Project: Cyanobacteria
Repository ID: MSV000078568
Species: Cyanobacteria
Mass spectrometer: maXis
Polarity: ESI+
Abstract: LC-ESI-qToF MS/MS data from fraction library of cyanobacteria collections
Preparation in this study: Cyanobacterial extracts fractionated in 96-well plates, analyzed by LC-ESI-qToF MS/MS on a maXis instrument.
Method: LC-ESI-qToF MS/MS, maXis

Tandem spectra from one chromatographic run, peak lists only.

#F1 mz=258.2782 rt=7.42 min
mass	135.058	140.048	153.059	155.003	157.958	159.905	161.123	169.028	169.101	179.966	197.024	200.980	214.914	215.036	221.149	227.141	237.186	239.278	239.756	240.280	241.107	242.221	243.167	255.166	256.271	258.280
Relative	7	7	5	6	7	7	6	7	6	7	6	9	7	8	7	7	6	6	7	6	6	6	7	9	9	100

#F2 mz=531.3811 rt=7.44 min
mass	107.076	134.088	185.126	200.958	226.951	241.123	243.049	243.937	258.156	259.165	260.168	271.984	304.977	333.887	361.377	393.167	401.147	421.238	431.127	433.158	474.413	474.825	492.321	519.344	519.661	528.143	529.253	531.385
Relative	7	7	6	7	6	7	7	8	8	6	6	8	5	7	5	6	7	8	6	6	5	6	6	6	6	6	5	100

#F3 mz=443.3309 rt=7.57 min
mass	113.061	129.048	162.033	173.062	177.115	192.072	216.887	225.156	232.132	235.122	244.067	279.122	288.930	312.900	329.880	367.890	371.149	373.914	383.168	384.750	393.766	410.346	419.776	424.184	431.188	431.254	441.274	443.333
Relative	5	6	5	6	6	6	6	6	5	6	8	5	10	6	6	10	6	5	5	8	5	5	6	6	6	6	7	100

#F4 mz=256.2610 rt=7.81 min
mass	100.075	102.088	109.104	110.068	111.117	118.854	123.111	130.042	130.968	133.097	137.098	137.138	147.108	153.131	161.134	163.109	170.015	171.115	175.154	177.014	177.160	179.107	187.004	209.156	231.789	250.936	254.248	256.263
Relative	2	2	2	2	2	2	2	2	3	2	2	2	2	2	2	2	3	4	2	2	2	2	2	2	2	2	2	100

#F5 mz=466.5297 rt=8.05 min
mass	95.053	153.089	206.114	211.086	213.269	215.183	230.153	235.055	249.137	272.878	292.931	298.197	316.809	339.225	340.873	353.272	355.282	375.988	385.174	398.910	401.171	403.194	422.870	425.148	434.041	463.282	463.784	466.535
Relative	8	8	6	8	7	6	7	6	6	8	7	7	8	6	7	7	6	7	8	6	6	7	8	8	6	6	10	100

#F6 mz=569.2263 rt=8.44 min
mass	133.085	136.121	169.033	210.089	226.951	265.248	285.240	291.964	313.288	339.287	340.289	362.923	363.934	367.878	385.947	394.177	398.972	419.727	419.890	432.913	455.298	473.152	497.326	519.247	549.484	551.546	555.353	569.229
Relative	7	6	6	6	8	6	6	6	9	14	8	6	7	6	6	7	6	6	8	6	6	7	6	7	8	6	6	100

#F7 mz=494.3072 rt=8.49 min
mass	187.091	189.168	206.116	220.930	226.958	237.107	239.143	242.292	252.882	268.144	271.131	288.922	342.867	362.941	373.226	374.203	375.147	380.299	442.217	453.279	468.122	484.807	491.446	491.477	491.654	491.808	492.261	494.312
Relative	8	9	10	9	11	7	8	11	10	8	8	9	7	10	10	10	11	8	8	10	8	8	9	8	9	8	8	100

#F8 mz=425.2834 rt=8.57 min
mass	107.082	152.179	187.074	215.126	220.934	226.952	245.175	264.112	271.160	288.919	289.932	295.193	307.052	311.166	314.849	323.123	341.890	345.180	346.876	359.140	361.179	364.215	383.156	403.177	423.195	423.400	423.765	425.287
Relative	2	2	2	3	4	3	2	2	2	14	3	2	3	2	2	2	3	2	2	2	2	2	2	4	2	2	2	100

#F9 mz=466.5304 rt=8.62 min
mass	108.052	181.053	209.032	214.249	241.054	242.282	248.960	260.926	270.315	287.003	287.128	294.178	306.884	330.911	365.195	401.255	448.455	448.832	464.307	466.535
Relative	9	9	7	7	11	5	8	10	10	7	9	8	9	7	10	8	8	7	5	100

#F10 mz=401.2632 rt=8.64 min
mass	151.073	165.093	166.097	201.090	202.096	219.103	243.136	244.140	257.151	258.160	259.163	261.150	271.131	275.127	275.164	276.168	277.183	286.155	287.160	288.162	315.192	316.201	343.225	344.227	345.236	359.766	399.217	401.268
Relative	29	5	8	21	4	4	21	4	4	100	22	8	8	11	7	9	5	26	36	7	4	5	79	15	5	4	4	13

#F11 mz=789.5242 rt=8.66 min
mass	98.106	123.938	158.960	198.959	200.949	226.951	227.012	288.919	309.281	321.216	380.279	382.849	430.957	443.708	505.289	544.382	562.868	574.347	596.758	599.879	655.870	659.264	742.172	767.751	786.022	787.415	787.524	789.531
Relative	8	9	8	8	8	32	8	8	9	8	8	8	9	8	9	8	8	8	8	8	8	11	8	9	8	10	10	100

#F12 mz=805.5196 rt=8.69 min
mass	124.830	185.128	185.166	188.924	224.927	226.950	227.954	281.131	294.882	301.183	349.037	386.303	435.878	461.173	485.400	519.284	549.296	553.305	556.333	578.700	658.819	723.264	728.234	743.685	759.359	793.500	803.516	805.529
Relative	5	5	5	4	4	5	4	5	4	4	3	5	4	4	4	4	4	4	4	4	4	4	4	4	4	4	6	100

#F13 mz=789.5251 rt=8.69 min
mass	129.080	176.988	207.043	215.135	218.091	220.933	225.969	257.067	283.884	298.189	308.225	313.266	370.340	415.283	462.284	473.117	498.841	507.282	549.240	551.285	588.812	614.842	630.604	669.981	682.822	696.830	757.529	789.532
Relative	7	7	7	9	8	7	6	8	7	6	8	9	7	6	7	8	6	7	7	8	7	7	7	8	8	7	9	100

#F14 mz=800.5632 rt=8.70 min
mass	158.962	185.155	186.168	203.147	243.943	265.015	288.922	291.023	295.125	321.230	337.098	341.159	375.860	424.917	441.096	498.935	509.287	511.882	581.144	592.958	597.789	600.868	622.882	637.680	724.715	735.459	745.782	798.569
Relative	40	100	52	38	47	45	51	56	47	67	45	37	55	45	36	41	39	49	38	53	40	42	39	37	42	38	37	45

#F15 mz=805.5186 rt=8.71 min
mass	186.161	226.950	288.920	302.155	316.324	327.121	340.072	353.352	360.870	377.197	383.243	401.198	421.221	431.916	450.855	498.895	553.245	662.272	670.847	690.258	691.320	697.703	735.492	751.101	801.566	802.563	803.499	805.529
Relative	6	10	6	5	5	5	6	5	5	6	6	6	7	6	5	7	9	5	8	6	5	5	7	7	6	5	9	100

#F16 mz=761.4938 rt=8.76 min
mass	217.075	220.930	226.956	243.166	246.154	288.934	326.829	357.155	366.280	376.200	418.924	466.809	467.538	522.595	527.186	527.840	541.178	553.258	554.839	625.855	661.739	696.845	706.767	757.397	757.506	758.504	759.046	761.502
Relative	7	5	8	7	8	7	5	6	6	7	6	6	7	6	7	6	6	6	8	7	6	5	7	5	6	5	6	100

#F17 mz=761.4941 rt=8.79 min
mass	159.963	200.951	206.167	226.950	232.016	242.927	260.934	285.240	288.920	289.921	335.138	336.221	399.231	423.044	428.246	434.156	442.451	466.827	473.892	490.987	527.291	628.855	652.922	668.549	757.540	758.724	758.849	761.501
Relative	2	2	2	4	2	2	3	3	3	2	2	2	2	2	2	2	2	3	2	2	2	2	2	3	2	3	3	100

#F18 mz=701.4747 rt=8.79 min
mass	109.106	158.967	208.905	221.155	226.951	232.101	237.149	399.231	425.323	428.885	430.908	447.147	449.208	458.919	471.577	501.119	522.822	536.060	553.266	566.916	572.579	638.077	645.832	686.566	692.927	698.454	698.606	701.478
Relative	7	6	7	7	24	7	8	7	12	8	7	9	7	9	8	7	7	8	7	7	7	7	7	8	9	8	6	100

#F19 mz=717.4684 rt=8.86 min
mass	165.123	185.151	201.050	226.952	229.118	245.143	264.930	276.184	301.206	308.874	362.924	363.148	387.194	433.260	447.875	559.345	568.798	636.378	638.654	653.343	677.412	708.704	713.421	713.514	715.242	715.390	717.474
Relative	3	3	3	3	3	3	3	3	2	3	4	2	3	3	2	3	2	2	2	3	3	3	3	2	3	3	100

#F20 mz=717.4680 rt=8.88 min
mass	158.962	226.956	244.972	248.141	257.079	271.137	288.921	376.875	411.208	423.097	426.156	430.911	437.185	441.977	442.216	470.005	534.848	535.230	559.472	567.138	574.360	636.373	643.946	686.054	690.874	698.403	715.444	717.474
Relative	2	3	2	2	2	2	3	2	2	3	2	3	3	2	2	2	3	2	2	2	2	3	3	2	2	2	2	100

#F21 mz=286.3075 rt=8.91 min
mass	77.012	90.978	106.086	131.086	138.915	145.102	159.113	165.131	169.199	172.981	178.139	187.121	189.173	204.158	213.158	216.925	220.935	224.139	242.081	252.116	265.144	267.216	268.305	270.198	284.138	284.298	284.334	286.311
Relative	3	3	4	4	3	3	4	3	4	3	4	4	5	5	5	3	7	5	4	4	4	4	4	4	4	13	4	100

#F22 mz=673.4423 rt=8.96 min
mass	79.924	121.000	185.152	186.150	187.159	193.086	215.156	226.955	264.270	318.202	336.919	399.283	413.298	425.389	439.914	453.885	454.776	463.346	467.145	553.272	560.896	608.738	630.089	656.612	670.466	671.826	671.862	673.450
Relative	1	2	3	2	2	1	2	1	1	1	1	2	1	2	2	1	2	1	1	1	2	2	2	3	3	2	1	100

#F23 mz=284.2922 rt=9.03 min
mass	102.095	109.097	111.127	117.072	121.111	125.129	126.101	135.053	147.122	152.051	153.123	172.173	189.160	191.182	209.179	213.172	215.051	217.117	217.189	229.197	240.190	250.164	257.201	259.167	268.305	269.145	282.280	284.294
Relative	2	2	1	3	1	1	2	2	3	2	2	2	1	2	1	1	2	1	1	2	1	2	1	2	2	2	1	100

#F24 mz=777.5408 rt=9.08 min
mass	143.078	200.960	226.950	239.234	243.080	251.122	265.144	266.962	272.196	299.965	313.276	338.191	344.788	369.226	395.153	407.303	497.305	498.317	583.900	610.388	662.285	705.603	763.421	773.675	774.699	775.419	775.857	777.543
Relative	5	5	8	9	5	4	5	5	7	5	8	5	5	4	4	6	29	8	5	5	6	6	5	5	10	5	8	100

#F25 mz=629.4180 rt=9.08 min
mass	133.094	133.117	178.165	182.088	187.109	194.934	207.022	220.933	226.950	239.160	257.245	265.958	288.925	321.886	362.926	379.266	424.901	430.237	471.287	480.678	519.822	545.844	600.560	623.586	627.085	627.415	627.449	629.421
Relative	8	8	10	8	7	8	7	8	7	8	7	9	9	8	9	8	11	8	7	7	7	7	10	7	8	14	16	100

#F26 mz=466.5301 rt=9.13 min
mass	128.062	152.990	177.019	187.107	211.149	214.255	239.152	240.273	295.238	313.967	314.073	321.919	329.129	329.851	330.940	343.216	352.230	355.682	384.150	387.320	400.899	439.246	443.749	462.297	463.288	464.246	464.279	466.534
Relative	3	3	3	2	3	3	2	2	2	3	3	2	3	3	2	3	3	4	3	3	3	3	2	2	3	2	2	100

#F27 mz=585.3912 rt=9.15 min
mass	186.161	208.175	223.106	226.961	235.094	245.066	280.170	290.975	309.165	341.140	350.149	364.234	369.188	382.051	396.741	430.919	456.347	469.349	482.416	496.878	518.988	537.780	549.328	554.363	582.408	582.848	583.302	585.396
Relative	4	3	4	4	3	3	3	4	4	4	4	4	4	5	4	4	3	4	5	4	4	3	3	4	9	4	3	100

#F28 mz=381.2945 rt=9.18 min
mass	149.133	161.132	165.167	175.149	176.934	184.151	189.080	197.155	217.195	226.960	227.215	243.947	249.252	251.134	277.173	285.266	295.199	297.138	301.286	336.896	339.231	360.797	362.788	373.306	378.728	378.797	379.169	381.297
Relative	5	5	5	5	7	5	5	5	5	5	5	5	6	5	5	5	6	6	5	5	5	5	5	5	5	5	5	100

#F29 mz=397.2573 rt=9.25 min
mass	109.104	143.107	148.119	156.040	158.998	199.030	243.036	262.916	263.941	295.193	307.862	308.358	308.858	313.206	319.196	321.134	331.220	337.205	338.204	341.258	345.270	356.193	357.147	359.804	362.785	381.064	395.260	397.262
Relative	7	7	7	9	8	7	8	7	6	14	7	7	7	10	50	8	7	18	12	7	9	6	7	10	10	7	7	100

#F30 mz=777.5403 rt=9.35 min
mass	219.086	226.955	243.083	259.207	291.167	294.938	313.275	326.974	337.270	338.284	437.872	457.859	497.308	498.312	499.317	521.310	521.410	522.317	541.286	577.512	751.425	757.158	764.173	773.742	774.705	775.529	775.699	777.551
Relative	1	2	1	1	1	1	1	1	2	1	1	1	8	4	2	4	1	1	1	1	1	1	1	1	1	1	1	100

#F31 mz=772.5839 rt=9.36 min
mass	137.131	189.147	226.951	243.081	252.029	265.113	286.964	290.281	313.273	337.205	337.322	369.228	453.297	475.331	497.311	498.914	503.221	514.209	521.312	522.324	554.782	567.871	575.501	623.221	634.874	737.551	740.711	770.507
Relative	18	20	62	18	20	18	23	22	68	18	22	18	22	24	100	19	21	22	54	25	19	18	32	18	21	27	21	24

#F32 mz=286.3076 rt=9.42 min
mass	138.971	153.981	160.136	183.068	197.013	197.223	199.889	205.154	210.144	220.938	229.116	262.900	265.151	273.245	284.299	286.309
Relative	6	4	5	4	4	5	5	4	6	5	4	5	6	4	27	100

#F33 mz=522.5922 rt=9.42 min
mass	204.889	283.317	288.917	295.159	302.296	446.736	471.448	479.277	480.226	485.789	488.191	492.051	493.814	498.508	507.479	515.811	520.556	522.593
Relative	7	6	5	6	7	7	5	6	7	6	6	6	5	9	6	6	6	100

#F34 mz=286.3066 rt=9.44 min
mass	67.067	91.960	115.977	142.078	167.147	199.114	201.186	217.107	220.935	252.170	261.148	266.143	268.023	268.264	268.299	284.292	284.345	286.310
Relative	4	4	3	3	3	5	3	3	8	4	4	5	3	3	3	18	5	100

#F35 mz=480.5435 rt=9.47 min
mass	132.998	142.934	155.102	217.196	220.934	232.096	240.938	256.309	330.912	343.225	346.240	346.910	347.756	352.212	358.881	373.108	397.770	432.127	438.251	438.822	439.281	441.126	445.799	447.742	458.328	466.815	467.254	480.550
Relative	4	4	5	3	4	5	4	5	4	6	4	4	5	4	4	5	5	5	4	4	5	4	6	4	4	3	3	100

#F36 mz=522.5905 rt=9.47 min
mass	184.887	217.081	249.225	271.319	284.300	286.129	293.210	298.334	306.195	313.164	320.871	328.350	364.326	386.183	398.262	420.177	435.099	443.164	465.857	490.499	508.510	520.315	520.433	520.567	520.828	522.597
Relative	8	9	10	8	8	9	7	10	10	8	12	8	8	7	8	7	7	7	10	9	5	11	7	8	9	100

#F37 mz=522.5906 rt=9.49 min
mass	131.141	144.071	154.021	165.124	199.092	242.243	284.294	287.018	302.304	356.901	360.950	385.175	392.225	416.981	443.261	455.257	462.175	480.510	482.292	508.511	519.349	520.333	522.596
Relative	9	5	5	4	5	4	6	4	6	5	4	4	6	5	4	5	5	5	6	5	9	6	100

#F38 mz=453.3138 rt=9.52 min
mass	116.114	123.082	208.141	232.026	247.121	286.775	288.919	295.197	325.145	329.198	336.700	339.137	381.690	383.313	385.236	385.744	385.905	386.178	397.261	397.767	407.324	415.255	417.773	421.716	427.922	438.371	439.802	453.321
Relative	4	6	7	5	5	5	5	5	4	6	6	5	6	5	5	7	5	5	10	5	5	5	9	6	4	5	4	100

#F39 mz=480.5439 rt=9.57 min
mass	117.098	125.097	129.084	175.073	226.948	230.134	288.921	304.021	314.249	324.330	327.232	330.828	331.204	373.218	385.235	402.749	415.927	425.926	438.287	439.771	439.871	444.252	456.802	465.516	477.242	478.328	478.539	480.548
Relative	6	5	7	5	5	5	5	5	6	7	6	7	6	5	5	5	5	6	5	8	5	5	6	5	5	9	6	100

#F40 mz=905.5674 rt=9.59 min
mass	213.158	226.953	288.908	354.115	362.924	437.196	498.916	567.261	568.260	626.278	627.283	628.278	629.283	664.644	727.992	827.142	839.483	840.496	861.487	883.787	890.574	892.886	902.479	902.631	903.566	903.639	904.059	905.577
Relative	4	12	3	4	5	3	3	18	7	17	32	21	5	4	4	4	6	8	9	4	4	4	9	6	4	10	3	100

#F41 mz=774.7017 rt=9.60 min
mass	121.088	146.053	185.065	191.160	203.049	226.952	239.236	243.085	244.166	262.258	313.268	314.282	363.923	453.024	466.564	475.321	492.885	497.306	498.310	499.311	506.363	521.311	522.308	566.890	705.625	741.445	765.442	771.488
Relative	14	15	18	15	16	48	17	15	14	14	34	15	21	16	16	19	15	100	25	17	15	60	22	16	15	15	24	20

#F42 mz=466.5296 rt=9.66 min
mass	113.131	133.088	168.015	219.088	226.944	227.143	242.285	294.937	320.870	324.072	329.064	371.747	402.322	410.180	410.885	424.847	431.369	433.977	434.723	437.716	444.810	448.870	449.743	464.244	464.287	464.456	464.880	466.534
Relative	1	1	1	1	1	1	1	1	1	1	1	1	1	2	1	1	1	2	1	1	1	1	2	1	1	1	2	100

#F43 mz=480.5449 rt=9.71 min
mass	90.975	161.130	168.064	173.091	208.946	221.111	228.234	229.245	256.260	290.328	313.209	338.118	340.204	375.749	380.198	413.334	439.275	441.217	463.402	475.310	477.417	478.034	478.239	480.547
Relative	6	7	7	6	6	7	7	7	6	6	6	8	6	11	8	8	7	7	7	6	9	7	7	100

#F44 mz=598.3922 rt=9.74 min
mass	147.120	226.955	242.925	253.135	263.134	279.196	288.205	313.271	315.004	332.121	337.278	355.183	362.936	386.874	387.841	440.231	441.877	442.882	524.904	525.360	552.781	594.441	595.381	595.920	596.413	596.579	596.883	598.397
Relative	7	12	7	7	7	12	8	11	8	8	9	8	7	9	7	7	8	7	7	7	8	7	11	11	13	11	7	100

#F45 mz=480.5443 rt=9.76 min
mass	195.096	202.135	216.913	226.092	240.112	262.922	288.919	337.284	343.127	344.995	350.890	351.132	355.243	369.245	387.900	402.837	421.812	439.325	442.316	447.875	459.536	459.861	476.342	477.276	477.820	478.316	478.381	480.547
Relative	3	3	3	3	4	3	3	3	3	3	3	3	3	3	3	3	3	4	3	3	3	3	3	3	3	3	3	100

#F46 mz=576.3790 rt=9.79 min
mass	95.084	119.084	159.965	226.950	235.161	239.155	253.116	254.279	288.933	291.149	330.763	352.350	400.357	442.852	443.079	447.244	540.354	563.458	565.401	565.884	566.395	568.244	573.398	573.504	573.902	574.402	574.514	576.383
Relative	5	7	6	17	8	5	6	6	7	6	7	6	6	7	5	5	6	6	7	5	6	6	17	14	13	20	7	100

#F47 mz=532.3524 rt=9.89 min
mass	109.099	173.153	175.131	184.213	184.892	204.075	226.944	284.822	329.244	336.903	375.189	380.274	388.264	394.200	395.715	399.190	421.220	434.239	460.279	466.215	471.179	492.968	518.575	524.994	529.307	529.383	530.377	532.358
Relative	4	4	5	4	4	4	8	5	8	5	4	5	4	4	4	5	6	5	5	5	5	4	5	4	7	5	9	100

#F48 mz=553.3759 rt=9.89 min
mass	158.070	169.095	250.258	263.193	280.133	280.264	330.234	352.906	446.314	457.333	471.160	478.177	495.405	520.825	532.507	536.999	542.882	547.286	550.371	550.634	551.321	551.621	553.378
Relative	11	10	7	10	8	7	9	9	7	10	7	8	9	8	6	10	11	8	8	12	11	13	100

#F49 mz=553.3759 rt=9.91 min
mass	159.135	217.160	243.171	255.976	277.269	299.201	342.254	342.335	398.908	417.259	430.898	436.306	451.132	485.358	511.872	530.792	532.509	533.511	535.893	546.393	546.486	550.535	550.632	550.911	551.330	551.637	551.830	553.380
Relative	5	5	5	5	8	5	5	5	6	6	5	5	6	5	5	5	15	8	6	5	5	5	16	5	17	9	6	100

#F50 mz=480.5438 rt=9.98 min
mass	242.155	242.280	271.317	282.309	284.302	288.911	329.233	345.890	358.826	359.128	400.372	403.089	419.131	435.255	436.372	440.084	442.304	478.260	478.734	478.765	480.548
Relative	4	5	5	5	7	5	6	5	5	5	4	5	5	5	6	4	4	5	7	5	100

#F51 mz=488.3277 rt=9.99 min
mass	135.117	192.031	216.916	218.923	224.088	274.909	278.102	288.918	289.175	336.706	339.037	351.196	362.223	365.138	389.858	398.237	445.028	448.128	453.795	464.310	467.798	479.845	485.292	485.339	485.801	486.350	488.330
Relative	8	8	10	7	10	7	9	8	8	11	8	8	14	9	11	8	9	10	8	10	12	10	9	7	9	16	100
